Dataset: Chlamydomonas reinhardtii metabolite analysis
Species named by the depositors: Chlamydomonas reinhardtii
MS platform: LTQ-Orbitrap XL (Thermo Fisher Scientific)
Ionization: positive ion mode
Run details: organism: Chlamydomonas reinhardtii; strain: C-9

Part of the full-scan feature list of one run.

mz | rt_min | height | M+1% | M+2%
533.2647 | 38.36 | 1.1e5 | 14 | -
808.4064 | 38.36 | 8.7e4 | - | -
736.8827 | 38.36 | 8.6e4 | - | -
810.4841 | 38.36 | 6.7e4 | 95 | -
424.6841 | 38.36 | 5.9e4 | - | -
810.3383 | 38.36 | 5.6e4 | 54 | -
819.9018 | 38.36 | 5.2e4 | - | -
743.3668 | 38.36 | 4.9e4 | - | -
830.8919 | 38.36 | 4.7e4 | - | -
609.2311 | 38.36 | 3.7e4 | - | -
679.8389 | 38.36 | 3.6e4 | - | -
609.2413 | 38.36 | 3.3e4 | - | -
1105.7089 | 38.36 | 3.2e4 | - | -
894.4454 | 38.36 | 3.2e4 | - | -
498.7494 | 38.36 | 3.1e4 | - | -
308.9978 | 38.36 | 3.0e4 | - | -
308.0169 | 38.36 | 2.9e4 | - | -
809.4091 | 38.40 | 8.0e4 | - | -
491.2562 | 38.40 | 3.7e4 | 98 | -
810.4972 | 38.40 | 3.6e4 | - | -
921.1608 | 38.40 | 3.3e4 | - | -
420.9405 | 38.40 | 3.0e4 | - | -
310.0055 | 38.44 | 8.4e4 | - | -
609.3070 | 38.44 | 6.0e4 | - | -
810.8545 | 38.44 | 5.7e4 | - | -
810.9773 | 38.44 | 4.9e4 | 65 | -
1447.1148 | 38.44 | 4.1e4 | - | -
310.0138 | 38.44 | 2.9e4 | - | -
810.4407 | 38.47 | 1.8e5 | 49 | -
609.2990 | 38.47 | 9.9e4 | - | -
309.9893 | 38.47 | 7.2e4 | - | -
310.0072 | 38.47 | 6.5e4 | - | -
1123.6221 | 38.47 | 5.6e4 | 42 | -
1123.7200 | 38.47 | 5.4e4 | - | -
235.1849 | 38.47 | 3.6e4 | - | -
610.2599 | 38.47 | 3.0e4 | - | -
563.3394 | 38.51 | 6.6e4 | - | -
1124.6372 | 38.70 | 3.7e4 | - | -
307.9949 | 38.74 | 5.7e4 | - | -
610.2991 | 38.74 | 4.7e4 | - | -
810.5088 | 38.74 | 3.3e4 | 82 | -
312.0037 | 38.78 | 5.0e4 | - | -
680.3191 | 38.78 | 4.4e4 | - | -
817.4222 | 38.78 | 4.0e4 | - | -
1123.7333 | 38.78 | 3.8e4 | - | -
456.8789 | 38.78 | 3.5e4 | - | -
609.3250 | 38.78 | 3.4e4 | - | -
349.1903 | 38.78 | 3.4e4 | - | -
563.8420 | 38.78 | 3.3e4 | - | -
1283.3093 | 38.78 | 3.0e4 | - | -
810.4858 | 38.82 | 5.8e4 | - | -
810.3009 | 38.82 | 3.3e4 | - | -
565.9100 | 38.85 | 3.1e4 | 74 | -
889.3934 | 38.89 | 2.9e4 | - | -
609.3124 | 38.93 | 3.6e4 | - | -
810.5342 | 39.12 | 3.5e4 | 96 | -
810.8102 | 39.12 | 3.3e4 | - | -
810.5163 | 39.12 | 3.1e4 | 88 | -
555.6011 | 39.16 | 7.4e4 | - | -
307.9919 | 39.16 | 6.8e4 | - | -
424.6843 | 39.16 | 6.0e4 | - | -
587.6374 | 39.16 | 5.8e4 | - | -
416.4466 | 39.16 | 4.4e4 | - | -
416.1967 | 39.16 | 4.3e4 | - | -
801.9006 | 39.16 | 4.1e4 | - | -
823.9099 | 39.16 | 3.8e4 | - | -
875.9480 | 39.16 | 3.1e4 | - | -
435.1442 | 39.16 | 3.0e4 | - | -
489.2479 | 39.16 | 2.9e4 | - | -
519.7867 | 39.20 | 2.9e4 | - | -
810.3797 | 39.23 | 1.6e5 | - | -
810.4564 | 39.23 | 1.3e5 | 81 | -
609.3006 | 39.23 | 9.1e4 | - | -
811.4468 | 39.23 | 8.3e4 | - | -
810.8643 | 39.23 | 7.9e4 | - | -
816.4080 | 39.23 | 7.2e4 | - | -
309.9888 | 39.23 | 5.5e4 | - | -
1290.6366 | 39.23 | 5.2e4 | - | -
609.2447 | 39.23 | 4.0e4 | - | -
810.3082 | 39.23 | 3.9e4 | - | -
1204.5823 | 39.23 | 3.3e4 | - | -
406.9464 | 39.23 | 3.2e4 | - | -
1283.3099 | 39.23 | 3.2e4 | - | -
457.2133 | 39.35 | 3.3e4 | - | -
415.9493 | 39.40 | 1.0e5 | - | -
412.2039 | 39.44 | 5.1e4 | - | -
610.2675 | 39.44 | 3.6e4 | - | -
810.8310 | 39.44 | 3.5e4 | - | -
554.9260 | 39.44 | 3.4e4 | - | -
810.9527 | 39.47 | 1.5e5 | 56 | -
494.5736 | 39.47 | 6.6e4 | - | -
609.2352 | 39.47 | 5.8e4 | - | -
863.3635 | 39.47 | 5.3e4 | - | -
810.4900 | 39.47 | 5.2e4 | - | -
1123.6331 | 39.47 | 4.8e4 | 87 | -
609.3149 | 39.47 | 4.5e4 | - | -
1123.7373 | 39.47 | 4.4e4 | 63 | -
1119.1174 | 39.47 | 3.8e4 | - | -
610.3039 | 39.47 | 3.7e4 | - | -
1665.3995 | 39.47 | 3.6e4 | - | -
